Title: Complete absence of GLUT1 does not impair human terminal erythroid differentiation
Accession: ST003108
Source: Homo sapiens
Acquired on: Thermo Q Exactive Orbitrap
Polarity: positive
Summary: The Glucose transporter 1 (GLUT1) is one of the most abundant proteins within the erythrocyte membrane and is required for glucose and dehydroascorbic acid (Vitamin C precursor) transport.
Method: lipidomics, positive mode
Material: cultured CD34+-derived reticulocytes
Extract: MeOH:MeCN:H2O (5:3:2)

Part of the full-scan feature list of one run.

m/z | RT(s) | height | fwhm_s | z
377.139 | 38 | 1.5e5 | 4 | -
443.118 | 38 | 1.1e5 | 4 | -
399.145 | 38 | 1.0e5 | 6 | -
298.187 | 38 | 8.6e4 | 18 | -
249.185 | 38 | 6.3e4 | 16 | -
429.041 | 38 | 3.8e4 | 22 | -
144.102 | 38 | 3.0e4 | 82 | -
567.364 | 39 | 6.6e4 | 5 | -
219.138 | 39 | 2.7e4 | 6 | -
184.133 | 39 | 2.0e4 | 53 | -
451.221 | 41 | 1.7e5 | 6 | -
452.219 | 41 | 1.5e5 | 8 | 1
510.273 | 41 | 1.3e5 | 6 | -
509.275 | 41 | 6.7e4 | 6 | -
363.261 | 41 | 2.5e4 | 22 | -
287.244 | 42 | 1.3e5 | 31 | -
297.159 | 42 | 1.1e5 | 28 | -
389.276 | 42 | 3.6e4 | 18 | -
233.190 | 42 | 3.0e4 | 13 | -
453.167 | 43 | 1.4e5 | 5 | -
637.346 | 43 | 1.2e5 | 10 | -
415.212 | 43 | 9.1e4 | 5 | -
621.372 | 43 | 6.7e4 | 10 | -
1056.290 | 43 | 2.2e4 | 51 | -
226.988 | 43 | 2.1e4 | 9 | -
211.169 | 44 | 9.3e4 | 5 | -
146.165 | 44 | 8.0e4 | 70 | -
193.122 | 44 | 4.7e4 | 9 | -
278.955 | 44 | 3.1e4 | 22 | -
806.490 | 44 | 2.7e4 | 8 | -
386.277 | 44 | 2.1e4 | 13 | -
166.086 | 44 | 1.9e4 | 36 | -
142.123 | 44 | 1.8e4 | 30 | -
163.111 | 46 | 1.8e5 | 6 | -
205.122 | 46 | 1.3e5 | 4 | -
188.176 | 46 | 1.2e5 | 42 | -
395.242 | 46 | 1.2e5 | 5 | -
358.222 | 46 | 1.2e5 | 4 | -
442.316 | 46 | 1.1e5 | 4 | -
219.174 | 46 | 1.1e5 | 6 | -
